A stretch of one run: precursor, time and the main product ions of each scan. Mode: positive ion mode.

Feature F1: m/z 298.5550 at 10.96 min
280.898 <78%>
280.113 <27%>
279.939 <82%>
279.232 <100%>
268.318 <59%>
220.116 <18%>
200.250 <4%>
200.053 <21%>
183.041 <41%>
182.059 <36%>
181.833 <7%>
181.021 <18%>
180.039 <31%>
152.960 <8%>
132.053 <60%>

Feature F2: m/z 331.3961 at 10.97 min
314.194 <23%>
313.147 <100%>
296.205 <16%>
295.155 <56%>
277.142 <6%>
253.103 <5%>
240.245 <5%>
223.123 <6%>
221.059 <5%>
191.167 <9%>
189.114 <10%>
185.107 <5%>
161.071 <6%>

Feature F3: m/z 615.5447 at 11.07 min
598.133 <18%>
597.149 <60%>
580.202 <9%>
579.182 <21%>
573.145 <7%>
561.171 <6%>
533.129 <16%>
517.105 <7%>
507.086 <6%>
480.103 <16%>
479.085 <49%>
454.098 <20%>
453.083 <100%>
441.047 <6%>
435.099 <15%>
421.056 <28%>
393.094 <14%>
201.173 <16%>

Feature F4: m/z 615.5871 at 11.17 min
599.151 <27%>
598.152 <38%>
597.140 <99%>
581.104 <16%>
579.205 <28%>
561.170 <12%>
533.113 <22%>
517.040 <11%>
480.166 <18%>
479.068 <75%>
454.144 <19%>
453.086 <100%>
436.038 <20%>
435.039 <19%>
422.012 <14%>
421.074 <26%>
393.069 <30%>
201.190 <25%>

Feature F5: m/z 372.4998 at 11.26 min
362.149 <8%>
355.052 <23%>
354.246 <18%>
354.027 <13%>
353.281 <65%>
352.406 <8%>
347.991 <8%>
329.961 <8%>
329.381 <23%>
328.370 <100%>
312.244 <8%>
300.037 <8%>
296.272 <8%>
273.011 <8%>
268.202 <21%>
259.034 <22%>
217.100 <11%>
120.127 <67%>

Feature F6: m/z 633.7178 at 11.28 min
617.171 <19%>
616.114 <34%>
615.137 <100%>
614.078 <11%>
599.184 <14%>
598.134 <15%>
597.203 <43%>
580.172 <6%>
579.218 <14%>
533.122 <5%>
515.206 <7%>
479.190 <5%>
453.015 <10%>
409.050 <5%>
397.033 <7%>
273.056 <8%>
203.150 <6%>
201.088 <7%>

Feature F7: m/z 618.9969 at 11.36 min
602.193 <36%>
601.184 <100%>
600.169 <30%>
599.172 <66%>
584.239 <26%>
583.208 <71%>
582.239 <18%>
581.181 <22%>
565.235 <20%>
499.363 <14%>
491.149 <14%>
329.143 <15%>
313.190 <15%>
311.181 <34%>
293.175 <12%>
273.036 <21%>
203.171 <30%>
201.161 <12%>

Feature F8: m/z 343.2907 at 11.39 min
326.245 <13%>
325.193 <100%>
324.366 <24%>
323.143 <25%>
315.165 <6%>
314.897 <6%>
307.255 <16%>
296.348 <9%>
285.191 <8%>
283.146 <13%>
280.038 <6%>
279.206 <6%>
265.180 <7%>
264.262 <5%>
227.043 <6%>
199.095 <5%>
197.131 <10%>
187.172 <15%>

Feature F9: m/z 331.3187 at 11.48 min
314.198 <10%>
313.171 <100%>
296.131 <8%>
295.151 <58%>
277.160 <12%>
267.156 <4%>
253.168 <6%>
203.122 <10%>
201.186 <7%>
191.155 <8%>
189.170 <13%>
187.157 <7%>
185.099 <4%>
147.104 <5%>

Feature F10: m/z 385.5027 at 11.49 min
369.185 <6%>
368.252 <29%>
367.211 <100%>
349.226 <11%>
341.266 <13%>
340.227 <24%>
339.222 <81%>
327.128 <7%>
325.225 <11%>
323.239 <7%>
321.194 <11%>
311.177 <5%>
283.168 <6%>
282.164 <4%>
281.207 <16%>
279.132 <6%>
161.150 <6%>

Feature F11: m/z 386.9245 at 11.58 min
370.233 <40%>
369.238 <100%>
367.202 <11%>
360.262 <15%>
359.277 <41%>
351.244 <36%>
342.238 <13%>
341.248 <57%>
339.188 <11%>
325.226 <14%>
323.264 <37%>
309.285 <26%>
285.254 <11%>
181.111 <24%>
177.079 <11%>
163.104 <24%>
149.136 <32%>
147.168 <11%>

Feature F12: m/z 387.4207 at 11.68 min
370.272 <13%>
369.265 <100%>
367.304 <20%>
360.250 <13%>
359.226 <47%>
351.285 <26%>
342.187 <12%>
341.257 <53%>
325.217 <15%>
323.238 <35%>
309.268 <16%>
299.214 <12%>
285.228 <15%>
283.168 <13%>
181.114 <23%>
177.146 <13%>
163.121 <22%>
149.102 <23%>

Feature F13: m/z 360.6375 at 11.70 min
341.263 <13%>
269.300 <28%>
268.304 <100%>

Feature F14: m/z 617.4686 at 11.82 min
600.164 <30%>
599.169 <100%>
598.137 <33%>
582.240 <11%>
581.239 <35%>
571.205 <9%>
554.204 <8%>
553.191 <18%>
445.173 <25%>
437.228 <7%>
409.051 <13%>
398.069 <9%>
397.012 <19%>
367.039 <9%>
351.058 <11%>
327.076 <9%>
320.091 <8%>
203.186 <12%>

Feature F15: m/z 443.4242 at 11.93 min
427.304 <18%>
427.014 <17%>
426.061 <93%>
425.326 <100%>
424.260 <16%>
423.160 <17%>
409.277 <26%>
398.283 <11%>
385.223 <12%>
384.217 <12%>
369.365 <18%>
341.163 <11%>
331.144 <14%>
325.286 <29%>
311.090 <19%>
301.060 <11%>
261.168 <56%>
210.857 <10%>

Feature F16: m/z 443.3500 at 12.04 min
427.346 <32%>
426.083 <98%>
425.286 <100%>
424.262 <41%>
423.217 <59%>
409.232 <17%>
407.297 <29%>
405.363 <30%>
385.087 <16%>
380.321 <15%>
371.014 <16%>
362.037 <20%>
353.114 <16%>
337.195 <21%>
331.206 <15%>
311.273 <36%>
299.149 <17%>
261.057 <55%>

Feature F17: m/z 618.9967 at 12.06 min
602.296 <43%>
601.245 <84%>
600.207 <31%>
599.199 <100%>
583.204 <8%>
581.179 <24%>
571.240 <11%>
563.135 <8%>
490.089 <7%>
479.066 <8%>
331.147 <8%>
329.193 <10%>
320.143 <7%>
311.124 <7%>
289.019 <11%>
273.017 <5%>
243.005 <7%>
203.134 <27%>

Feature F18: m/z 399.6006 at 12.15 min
383.174 <53%>
382.383 <29%>
381.235 <81%>
380.365 <100%>
380.065 <24%>
352.176 <24%>
337.189 <23%>
311.158 <30%>
296.330 <37%>
295.253 <23%>
281.897 <29%>
253.185 <39%>
252.241 <23%>
230.102 <38%>
209.116 <24%>
195.996 <26%>
193.076 <28%>
115.837 <23%>

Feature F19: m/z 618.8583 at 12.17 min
602.262 <38%>
601.250 <60%>
600.195 <54%>
599.197 <100%>
582.194 <10%>
581.180 <20%>
574.319 <11%>
561.125 <12%>
507.084 <11%>
413.108 <11%>
345.171 <22%>
332.103 <20%>
329.230 <11%>
320.105 <18%>
311.205 <17%>
288.987 <12%>
273.095 <10%>
203.168 <11%>

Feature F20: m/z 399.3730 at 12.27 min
382.275 <27%>
381.213 <100%>
380.277 <35%>
379.288 <72%>
376.319 <18%>
369.225 <17%>
367.144 <13%>
363.180 <32%>
361.016 <15%>
357.115 <21%>
350.334 <19%>
337.192 <13%>
327.320 <30%>
313.277 <20%>
297.301 <14%>
286.985 <17%>
232.147 <13%>
217.045 <36%>

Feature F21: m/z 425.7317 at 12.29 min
409.244 <20%>
408.267 <27%>
407.260 <100%>
397.331 <10%>
389.270 <4%>
379.251 <7%>
301.042 <4%>
231.095 <8%>
189.108 <5%>

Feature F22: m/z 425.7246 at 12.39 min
409.259 <6%>
408.235 <30%>
407.270 <100%>
397.300 <12%>
389.283 <7%>
381.251 <5%>
379.307 <7%>
231.145 <11%>
213.144 <4%>
189.067 <11%>
175.190 <5%>

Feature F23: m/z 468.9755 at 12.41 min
452.142 <13%>
451.242 <19%>
450.281 <17%>
449.358 <13%>
449.159 <12%>
437.222 <10%>
425.319 <23%>
423.443 <11%>
423.212 <17%>
407.303 <13%>
344.186 <10%>
326.234 <9%>
325.180 <100%>
312.235 <9%>
299.154 <26%>
289.054 <10%>
283.126 <11%>
174.147 <9%>

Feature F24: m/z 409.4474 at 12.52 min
393.368 <8%>
392.287 <20%>
391.289 <50%>
381.216 <10%>
351.150 <8%>
339.141 <8%>
311.234 <9%>
303.132 <11%>
285.157 <32%>
270.175 <17%>
269.182 <100%>
267.123 <16%>
251.116 <9%>
225.087 <11%>
212.123 <8%>
211.131 <67%>
209.064 <7%>
173.043 <11%>

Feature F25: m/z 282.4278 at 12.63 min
266.238 <15%>
265.241 <73%>
263.184 <18%>
248.231 <12%>
247.219 <100%>
245.217 <7%>
191.122 <10%>
180.050 <9%>
177.133 <10%>
165.112 <6%>
163.127 <15%>
153.148 <5%>
149.149 <20%>
139.104 <5%>
135.138 <16%>
121.111 <7%>
111.128 <10%>
107.118 <6%>

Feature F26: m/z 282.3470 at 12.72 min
265.276 <75%>
263.187 <61%>
248.175 <10%>
247.232 <100%>
245.198 <22%>
191.141 <10%>
181.036 <10%>
180.042 <42%>
177.127 <10%>
169.068 <7%>
165.102 <7%>
163.103 <19%>
149.105 <22%>
139.136 <6%>
135.100 <17%>
125.161 <8%>
123.123 <7%>
111.127 <7%>

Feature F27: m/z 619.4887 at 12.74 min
603.218 <14%>
602.285 <55%>
601.247 <100%>
600.123 <11%>
584.418 <5%>
574.278 <5%>
530.327 <5%>
486.218 <7%>
485.220 <21%>
475.247 <4%>
450.308 <6%>
379.235 <4%>
339.189 <7%>
337.164 <10%>
335.227 <4%>
334.038 <5%>
323.230 <4%>
307.195 <5%>

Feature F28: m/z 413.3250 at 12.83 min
396.341 <13%>
395.208 <18%>
394.185 <33%>
393.276 <100%>
384.224 <12%>
383.243 <24%>
375.390 <16%>
369.217 <9%>
367.256 <9%>
365.212 <10%>
343.307 <12%>
309.163 <10%>
285.139 <10%>
267.154 <12%>
251.121 <10%>
241.162 <9%>
217.081 <11%>
215.108 <11%>

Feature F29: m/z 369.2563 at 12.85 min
350.214 <9%>
349.192 <49%>
339.178 <28%>
323.197 <13%>
322.252 <26%>
321.215 <100%>
311.200 <14%>
297.143 <12%>
295.175 <12%>
293.239 <7%>
257.110 <10%>
251.123 <9%>
241.136 <8%>
231.115 <10%>
227.135 <13%>
225.096 <10%>
185.119 <8%>
135.112 <7%>

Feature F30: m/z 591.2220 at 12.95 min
571.311 <4%>
553.367 <8%>
429.353 <18%>
412.288 <28%>
411.354 <100%>
334.232 <5%>

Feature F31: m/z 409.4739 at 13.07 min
392.316 <23%>
391.264 <100%>
389.247 <10%>
366.288 <11%>
365.274 <29%>
321.176 <25%>
307.148 <14%>
285.162 <47%>
284.114 <53%>
283.148 <17%>
267.123 <26%>
265.110 <16%>
249.195 <25%>
227.135 <10%>
225.154 <12%>
223.033 <18%>
209.107 <15%>
173.058 <9%>

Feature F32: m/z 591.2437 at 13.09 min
589.396 <67%>
574.400 <13%>
573.407 <21%>
573.043 <9%>
572.401 <19%>
571.399 <13%>
561.336 <8%>
555.421 <8%>
554.346 <42%>
553.476 <48%>
467.178 <12%>
429.352 <17%>
412.359 <41%>
411.344 <100%>
409.192 <8%>
393.239 <8%>
334.256 <17%>
279.225 <8%>

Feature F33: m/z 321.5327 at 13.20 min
304.279 <18%>
303.277 <100%>
233.253 <5%>
163.044 <4%>
149.109 <8%>
135.168 <9%>

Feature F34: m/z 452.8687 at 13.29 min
313.326 <15%>
312.346 <100%>

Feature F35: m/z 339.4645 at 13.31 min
331.273 <19%>
328.772 <11%>
322.200 <16%>
321.291 <100%>
309.064 <18%>
304.197 <13%>
303.372 <65%>
296.204 <15%>
292.303 <14%>
284.116 <15%>
283.128 <20%>
237.130 <12%>
209.097 <26%>
205.145 <24%>
200.209 <11%>
181.230 <15%>
171.128 <15%>
123.084 <19%>

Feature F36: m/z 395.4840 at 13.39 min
382.984 <63%>
377.921 <31%>
377.311 <100%>
376.323 <38%>
375.424 <24%>
374.448 <52%>
374.202 <27%>
373.905 <70%>
372.988 <48%>
372.431 <44%>
371.994 <27%>
371.834 <30%>
354.086 <33%>
350.259 <31%>
349.209 <24%>
323.292 <35%>
283.165 <26%>
269.093 <35%>

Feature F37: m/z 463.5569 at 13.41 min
447.287 <16%>
447.003 <5%>
446.230 <30%>
445.230 <39%>
444.222 <16%>
427.251 <10%>
421.302 <6%>
419.143 <14%>
403.404 <7%>
395.187 <18%>
379.127 <9%>
367.147 <5%>
356.323 <8%>
356.112 <14%>
355.208 <100%>
307.200 <7%>
304.143 <5%>
194.919 <5%>

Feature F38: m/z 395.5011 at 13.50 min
384.337 <27%>
378.317 <37%>
377.223 <100%>
376.236 <28%>
375.336 <43%>
365.118 <28%>
349.370 <55%>
349.106 <47%>
340.112 <26%>
327.252 <33%>
323.129 <32%>
311.281 <55%>
303.146 <44%>
291.111 <34%>
269.082 <29%>
268.057 <47%>
255.123 <37%>
134.050 <27%>

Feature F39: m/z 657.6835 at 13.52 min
641.389 <19%>
640.410 <22%>
639.379 <36%>
638.575 <14%>
638.058 <13%>
589.479 <10%>
581.190 <11%>
569.376 <19%>
517.323 <12%>
485.292 <10%>
459.302 <11%>
391.190 <13%>
377.245 <16%>
376.119 <12%>
375.148 <100%>
331.139 <17%>
321.112 <11%>
256.085 <10%>

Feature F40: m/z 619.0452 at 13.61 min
601.130 <8%>
600.166 <44%>
599.182 <100%>
582.147 <14%>
581.184 <37%>
564.147 <5%>
563.176 <11%>
535.131 <5%>
507.097 <10%>
481.117 <6%>
480.085 <8%>
479.079 <25%>
465.063 <6%>
455.130 <4%>
453.124 <5%>
203.177 <19%>

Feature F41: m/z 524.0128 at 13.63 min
522.411 <5%>
514.803 <7%>
507.262 <6%>
505.415 <8%>
501.913 <6%>
465.282 <7%>
464.326 <33%>
463.285 <100%>
455.084 <6%>
404.191 <5%>
403.248 <25%>
381.354 <9%>
366.275 <7%>
365.253 <21%>
340.334 <9%>
313.324 <5%>
267.031 <5%>
211.041 <15%>

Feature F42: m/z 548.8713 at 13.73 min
531.391 <12%>
530.468 <30%>
399.378 <6%>
398.383 <8%>
370.337 <8%>
356.265 <13%>
338.216 <4%>
319.275 <6%>
318.263 <27%>
301.248 <12%>
300.292 <39%>
294.245 <7%>
293.249 <23%>
292.219 <100%>
290.227 <5%>
282.248 <29%>
264.253 <6%>

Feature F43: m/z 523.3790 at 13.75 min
506.658 <9%>
505.341 <43%>
504.504 <30%>
503.199 <21%>
495.333 <10%>
465.308 <12%>
464.265 <16%>
463.295 <58%>
433.146 <9%>
403.256 <13%>
382.245 <19%>
381.273 <18%>
365.234 <19%>
300.230 <20%>
283.181 <10%>
267.102 <34%>
266.184 <100%>
195.050 <11%>

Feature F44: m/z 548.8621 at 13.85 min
532.441 <26%>
531.257 <13%>
530.345 <41%>
529.113 <23%>
513.296 <32%>
511.157 <13%>
504.542 <13%>
475.183 <19%>
439.290 <11%>
393.150 <21%>
370.769 <35%>
370.228 <100%>
318.308 <30%>
300.293 <36%>
294.266 <63%>
293.089 <16%>
292.282 <56%>
264.242 <13%>

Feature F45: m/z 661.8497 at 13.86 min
644.357 <23%>
631.454 <13%>
627.417 <12%>
614.152 <13%>
607.302 <52%>
588.222 <12%>
551.236 <100%>
549.301 <30%>
495.221 <91%>
490.276 <12%>
489.297 <33%>
482.803 <14%>
481.168 <32%>
477.116 <11%>
412.310 <13%>
405.202 <14%>
389.224 <12%>
336.148 <30%>

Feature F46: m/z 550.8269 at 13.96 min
532.467 <8%>
300.301 <18%>
295.237 <18%>
294.245 <100%>
282.323 <9%>

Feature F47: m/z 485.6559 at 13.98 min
468.294 <38%>
468.025 <56%>
466.024 <58%>
465.554 <37%>
430.334 <40%>
380.335 <52%>
376.178 <37%>
373.147 <63%>
305.057 <55%>
287.051 <45%>
271.022 <30%>
260.995 <37%>
256.147 <61%>
255.063 <100%>
233.107 <54%>
228.105 <37%>
227.022 <52%>
218.991 <48%>

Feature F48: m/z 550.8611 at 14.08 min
534.321 <8%>
533.446 <4%>
533.309 <21%>
532.548 <6%>
513.226 <4%>
300.288 <23%>
296.324 <7%>
295.313 <24%>
294.271 <100%>
282.281 <7%>

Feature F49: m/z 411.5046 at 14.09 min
393.268 <35%>
353.357 <23%>
341.209 <47%>
323.260 <15%>
313.205 <11%>
288.151 <18%>
287.165 <100%>
286.172 <14%>
285.146 <82%>
271.086 <20%>
269.185 <47%>
267.077 <23%>
251.210 <12%>
231.091 <20%>
205.095 <15%>
189.092 <12%>
173.009 <13%>
159.110 <11%>

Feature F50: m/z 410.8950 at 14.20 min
391.278 <10%>
340.161 <6%>
339.221 <30%>
325.203 <6%>
321.174 <11%>
311.117 <6%>
297.167 <7%>
286.148 <19%>
285.172 <100%>
284.155 <8%>
283.123 <21%>
269.164 <7%>
267.154 <7%>
257.161 <6%>
229.083 <11%>
217.099 <10%>
189.099 <15%>
133.114 <8%>

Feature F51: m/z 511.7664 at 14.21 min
509.396 <36%>
495.157 <26%>
494.386 <40%>
493.424 <44%>
493.060 <20%>
477.301 <100%>
476.200 <37%>
466.375 <22%>
461.015 <25%>
445.290 <43%>
444.764 <25%>
339.212 <21%>
327.114 <36%>
300.199 <24%>
284.273 <22%>
283.164 <87%>
256.246 <69%>
255.077 <61%>

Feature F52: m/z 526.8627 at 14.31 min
508.549 <7%>
300.253 <21%>
282.214 <7%>
271.268 <16%>
270.271 <100%>

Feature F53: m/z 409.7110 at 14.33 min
393.327 <15%>
392.248 <10%>
391.252 <31%>
367.231 <48%>
339.161 <29%>
311.175 <15%>
296.178 <15%>
287.096 <18%>
286.108 <15%>
285.148 <100%>
284.115 <20%>
283.170 <30%>
269.125 <12%>
217.102 <15%>
191.001 <13%>
190.054 <16%>
189.019 <21%>
162.123 <11%>

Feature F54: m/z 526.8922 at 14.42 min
508.461 <7%>
301.237 <5%>
300.241 <21%>
282.235 <7%>
271.246 <15%>
270.301 <100%>

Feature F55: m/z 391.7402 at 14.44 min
279.020 <28%>
261.026 <7%>
260.240 <5%>
166.976 <24%>
149.978 <12%>
149.002 <100%>
112.971 <5%>

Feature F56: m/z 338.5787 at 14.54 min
322.300 <26%>
321.326 <100%>
304.263 <24%>
303.263 <99%>
282.273 <6%>
268.240 <7%>
240.183 <6%>
233.149 <5%>
212.147 <6%>
181.078 <7%>
177.149 <8%>
163.169 <7%>
153.065 <6%>
151.082 <6%>
149.108 <11%>
135.149 <6%>
123.143 <6%>
121.089 <9%>

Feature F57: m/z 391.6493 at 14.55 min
373.327 <6%>
279.027 <33%>
268.147 <12%>
166.972 <20%>
148.994 <100%>
113.075 <5%>

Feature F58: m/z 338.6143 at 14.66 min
322.392 <17%>
321.268 <100%>
304.300 <26%>
303.267 <97%>
229.233 <8%>
215.090 <15%>
212.126 <8%>
205.142 <9%>
191.147 <9%>
177.114 <18%>
173.127 <17%>
163.116 <12%>
149.133 <15%>
135.158 <27%>
123.099 <14%>
121.092 <13%>
111.111 <12%>
107.093 <9%>

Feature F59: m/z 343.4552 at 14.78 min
329.334 <13%>
326.278 <14%>
325.212 <22%>
324.351 <25%>
310.929 <8%>
273.177 <9%>
243.167 <40%>
241.124 <7%>
240.241 <7%>
219.084 <7%>
205.112 <16%>
191.121 <100%>
187.105 <11%>
184.178 <9%>
163.181 <33%>
161.197 <9%>
137.064 <53%>
107.116 <8%>

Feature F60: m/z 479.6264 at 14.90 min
477.774 <12%>
463.367 <14%>
462.216 <11%>
461.168 <22%>
460.524 <25%>
435.150 <15%>
433.223 <13%>
397.307 <11%>
378.397 <11%>
369.164 <51%>
362.397 <12%>
353.178 <10%>
267.085 <12%>
254.081 <11%>
239.065 <28%>
198.044 <10%>
197.042 <100%>
177.021 <10%>

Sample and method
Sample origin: Fungi
Mass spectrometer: amaZon X
Preparation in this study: Crude extracts of fungal strains in pure culture analysed by UPLC-ESI-MS/MS on an amaZon X ion trap.
Sample: material: crude extract of pure fungal culture; method: UPLC-ESI-MS/MS, amaZon X; setting: root endosphere isolate
Title: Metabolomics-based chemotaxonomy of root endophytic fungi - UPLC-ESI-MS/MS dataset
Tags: Endophytes, Fungi
